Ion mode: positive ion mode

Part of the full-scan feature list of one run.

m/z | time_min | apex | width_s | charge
316.994 | 0.36 | 8.7e3 | 2 | -
320.977 | 0.36 | 8.0e3 | 2 | -
125.000 | 0.36 | 7.9e3 | 1 | -
467.980 | 0.36 | 6.8e3 | 1 | -
148.060 | 0.36 | 7.1e4 | 2 | 1
365.108 | 0.36 | 5.2e4 | 2 | -
489.120 | 0.36 | 5.1e4 | 2 | 1
511.101 | 0.36 | 2.2e4 | 1 | 1
527.075 | 0.36 | 1.6e4 | 2 | 1
126.022 | 0.36 | 1.2e4 | 2 | -
112.999 | 0.37 | 6.3e4 | 1 | -
261.104 | 0.37 | 3.5e4 | 2 | -
370.075 | 0.37 | 1.6e4 | 2 | -
129.065 | 0.37 | 1.4e4 | 2 | -
132.345 | 0.37 | 4.4e4 | 2 | -
171.151 | 0.37 | 3.5e4 | 2 | 1
114.065 | 0.37 | 3.5e4 | 2 | -
503.008 | 0.37 | 1.0e4 | 2 | -
170.033 | 0.37 | 9.2e3 | 1 | -
262.103 | 0.37 | 9.2e3 | 2 | -
132.904 | 0.37 | 8.5e3 | 1 | -
449.081 | 0.38 | 8.9e4 | 2 | 1
298.055 | 0.38 | 4.1e4 | 2 | -
332.097 | 0.38 | 3.3e4 | 2 | -
348.072 | 0.38 | 2.8e4 | 3 | -
274.093 | 0.38 | 2.7e4 | 3 | -
487.037 | 0.38 | 2.0e4 | 1 | -
427.310 | 0.38 | 2.0e4 | 2 | -
292.108 | 0.38 | 1.2e4 | 3 | -
471.066 | 0.38 | 9.1e3 | 1 | -
352.066 | 0.38 | 6.7e3 | 2 | -
116.071 | 0.38 | 9.0e4 | 2 | 1
102.091 | 0.38 | 1.7e4 | 2 | -
308.093 | 0.38 | 1.4e4 | 2 | 1
689.219 | 0.38 | 1.4e4 | 2 | 1
705.191 | 0.38 | 1.3e4 | 2 | 1
228.978 | 0.38 | 8.5e3 | 2 | -
138.054 | 0.38 | 8.3e3 | 2 | -
257.236 | 0.38 | 7.7e3 | 2 | -
563.027 | 0.38 | 7.2e3 | 2 | -
247.044 | 0.39 | 2.9e4 | 3 | -
484.121 | 0.39 | 1.4e4 | 2 | -
276.120 | 0.39 | 1.4e4 | 2 | -
230.097 | 0.39 | 1.2e4 | 2 | -
527.168 | 0.39 | 7.0e3 | 2 | -
272.173 | 0.39 | 6.9e3 | 2 | -
160.134 | 0.40 | 5.8e4 | 1 | 1
277.103 | 0.40 | 4.9e4 | 2 | 1
158.027 | 0.40 | 4.1e4 | 11 | -
176.038 | 0.40 | 3.2e4 | 2 | -
136.062 | 0.40 | 3.1e4 | 2 | -
327.071 | 0.40 | 2.3e4 | 2 | -
194.047 | 0.40 | 1.7e4 | 2 | -
314.086 | 0.40 | 1.5e4 | 2 | -
334.123 | 0.40 | 1.4e4 | 2 | -
112.050 | 0.40 | 1.4e4 | 2 | -
218.061 | 0.40 | 1.2e4 | 2 | -
238.039 | 0.40 | 1.2e4 | 2 | -
330.061 | 0.40 | 1.1e4 | 2 | -
186.111 | 0.40 | 9.6e3 | 2 | -
363.071 | 0.40 | 8.7e3 | 2 | -
201.033 | 0.40 | 8.2e3 | 2 | -
347.096 | 0.40 | 7.1e3 | 2 | -
306.132 | 0.40 | 7.0e3 | 1 | -
192.159 | 0.40 | 1.2e4 | 1 | -
211.108 | 0.40 | 7.1e3 | 2 | -
270.955 | 0.41 | 1.8e4 | 3 | -
193.930 | 0.41 | 8.0e3 | 9 | -
191.974 | 0.41 | 8.0e3 | 4 | -
306.996 | 0.42 | 7.7e3 | 2 | -
202.038 | 0.42 | 6.9e3 | 3 | -
136.931 | 0.42 | 2.4e4 | 9 | -
177.957 | 0.43 | 9.7e4 | 9 | -
169.036 | 0.43 | 1.1e4 | 5 | -
161.980 | 0.43 | 8.7e3 | 8 | -
229.155 | 0.43 | 7.0e3 | 4 | -
195.968 | 0.46 | 1.7e4 | 9 | -
270.952 | 0.47 | 1.8e4 | 7 | -
218.983 | 0.47 | 1.6e4 | 8 | 1
236.073 | 0.47 | 1.3e4 | 8 | -
128.951 | 0.48 | 1.5e4 | 8 | -
306.999 | 0.48 | 1.4e4 | 3 | -
172.976 | 0.48 | 1.3e4 | 6 | -
232.013 | 0.48 | 1.0e4 | 3 | -
156.041 | 0.50 | 7.3e3 | 4 | -
194.048 | 0.51 | 8.4e3 | 3 | -
146.027 | 0.51 | 7.5e3 | 3 | -
110.008 | 0.52 | 1.9e4 | 8 | -
298.046 | 0.52 | 9.8e4 | 2 | -
279.097 | 0.52 | 6.7e4 | 2 | -
316.055 | 0.52 | 3.1e4 | 1 | -
88.953 | 0.52 | 2.6e4 | 2 | -
273.957 | 0.52 | 1.5e4 | 1 | -
194.154 | 0.52 | 1.3e4 | 1 | 1
131.085 | 0.52 | 1.3e4 | 2 | -
77.037 | 0.52 | 1.2e4 | 2 | -
88.022 | 0.52 | 1.1e4 | 2 | -
136.061 | 0.53 | 2.1e4 | 2 | -
202.038 | 0.53 | 1.5e4 | 2 | -
160.134 | 0.53 | 9.0e3 | 3 | -
196.986 | 0.54 | 1.1e4 | 2 | -
113.035 | 0.54 | 5.3e4 | 1 | -
327.067 | 0.54 | 2.4e4 | 1 | 1
112.050 | 0.54 | 1.3e4 | 2 | -
186.111 | 0.54 | 9.0e3 | 2 | -
484.116 | 0.54 | 8.3e3 | 2 | -
203.139 | 0.55 | 6.3e4 | 2 | -
124.039 | 0.55 | 2.7e4 | 1 | 1
236.070 | 0.55 | 1.5e4 | 4 | -
192.159 | 0.55 | 9.4e3 | 2 | -
247.044 | 0.55 | 6.9e3 | 3 | -
220.020 | 0.55 | 6.7e3 | 3 | -
110.012 | 0.55 | 3.0e4 | 1 | -
237.027 | 0.55 | 3.0e4 | 2 | -
201.007 | 0.55 | 2.9e4 | 2 | -
152.003 | 0.55 | 2.9e4 | 2 | -
110.976 | 0.55 | 2.3e4 | 2 | -
309.049 | 0.55 | 1.7e4 | 2 | 1
136.024 | 0.55 | 1.6e4 | 2 | -
119.019 | 0.55 | 1.2e4 | 1 | -
316.985 | 0.55 | 9.2e3 | 2 | -
304.954 | 0.55 | 6.8e3 | 1 | -
173.012 | 0.55 | 6.6e3 | 2 | -
113.964 | 0.56 | 3.0e4 | 35 | 1
188.022 | 0.56 | 2.5e4 | 3 | -
170.013 | 0.56 | 2.3e4 | 3 | -
252.988 | 0.56 | 1.6e4 | 2 | -
315.024 | 0.56 | 9.3e3 | 2 | -
343.018 | 0.56 | 7.6e3 | 2 | -
297.013 | 0.56 | 1.9e4 | 3 | -
346.996 | 0.56 | 1.5e4 | 2 | -
211.108 | 0.57 | 8.1e3 | 3 | 1
302.969 | 0.57 | 6.7e3 | 3 | -
96.044 | 0.57 | 8.5e3 | 2 | -
406.146 | 0.57 | 6.6e3 | 2 | 1
150.059 | 0.58 | 5.8e4 | 2 | 1
265.023 | 0.58 | 2.6e4 | 4 | -
324.044 | 0.59 | 1.3e4 | 2 | 1
193.003 | 0.59 | 2.3e4 | 3 | -
119.035 | 0.60 | 1.1e5 | 3 | -
137.318 | 0.60 | 8.8e4 | 2 | -
110.034 | 0.60 | 3.5e4 | 2 | -
409.001 | 0.60 | 2.6e4 | 2 | 1
272.963 | 0.60 | 2.5e4 | 2 | -
205.021 | 0.60 | 2.3e4 | 3 | 1
357.036 | 0.60 | 2.2e4 | 2 | -
237.989 | 0.60 | 2.0e4 | 3 | -
311.031 | 0.60 | 1.5e4 | 2 | -
295.062 | 0.60 | 1.2e4 | 3 | -
156.020 | 0.60 | 1.1e4 | 2 | -
120.020 | 0.60 | 9.2e3 | 3 | -
374.026 | 0.60 | 2.1e4 | 2 | -
117.519 | 0.60 | 1.0e4 | 3 | -
236.970 | 0.60 | 9.7e3 | 2 | -
108.514 | 0.60 | 8.1e3 | 3 | -
239.006 | 0.60 | 6.6e3 | 3 | -
160.030 | 0.61 | 9.2e3 | 3 | -
166.071 | 0.62 | 7.6e3 | 3 | -
229.155 | 0.64 | 1.2e4 | 3 | -
218.977 | 0.64 | 6.7e3 | 10 | -
236.070 | 0.65 | 1.4e4 | 2 | -
128.951 | 0.65 | 1.7e4 | 80 | -
282.119 | 0.66 | 9.9e3 | 3 | 1
334.114 | 0.66 | 8.1e3 | 5 | 1
236.073 | 0.67 | 1.3e4 | 2 | -
348.069 | 0.68 | 2.4e4 | 4 | 1
130.050 | 0.68 | 2.3e4 | 4 | -
136.014 | 0.68 | 1.9e4 | 3 | -
232.013 | 0.68 | 9.1e3 | 5 | -
236.992 | 0.69 | 2.5e4 | 3 | -
241.153 | 0.69 | 8.5e3 | 3 | 1
248.149 | 0.72 | 6.4e4 | 6 | 1
141.958 | 0.74 | 3.1e4 | 77 | -
202.180 | 0.76 | 7.6e4 | 4 | 1
159.968 | 0.77 | 1.0e4 | 22 | -
141.000 | 0.79 | 8.5e3 | 20 | -
181.025 | 0.82 | 7.9e3 | 4 | -
261.057 | 0.83 | 4.1e4 | 7 | 1
203.007 | 0.83 | 1.2e4 | 4 | -
152.056 | 0.83 | 7.3e3 | 8 | -
113.034 | 0.84 | 1.7e4 | 6 | -
162.528 | 0.84 | 1.0e4 | 6 | -
313.051 | 0.84 | 8.0e3 | 6 | 1
329.027 | 0.84 | 4.7e4 | 6 | 1
171.534 | 0.84 | 1.3e4 | 6 | -
267.059 | 0.85 | 8.8e4 | 4 | -
464.097 | 0.86 | 7.0e3 | 2 | 1
147.044 | 0.86 | 9.7e4 | 4 | 1
95.049 | 0.86 | 3.7e4 | 4 | 1
91.054 | 0.86 | 3.5e4 | 4 | 1
204.062 | 0.86 | 1.1e4 | 4 | 1
283.024 | 0.86 | 1.1e4 | 4 | -
118.065 | 0.86 | 9.8e3 | 4 | -
121.064 | 0.86 | 9.4e3 | 4 | -
266.033 | 0.87 | 3.7e4 | 4 | -
317.996 | 0.87 | 1.3e4 | 4 | 1
401.100 | 0.87 | 8.0e3 | 3 | -
248.149 | 0.88 | 4.1e4 | 7 | 1
230.187 | 0.89 | 9.8e3 | 5 | 1
189.007 | 0.92 | 2.5e4 | 3 | 1
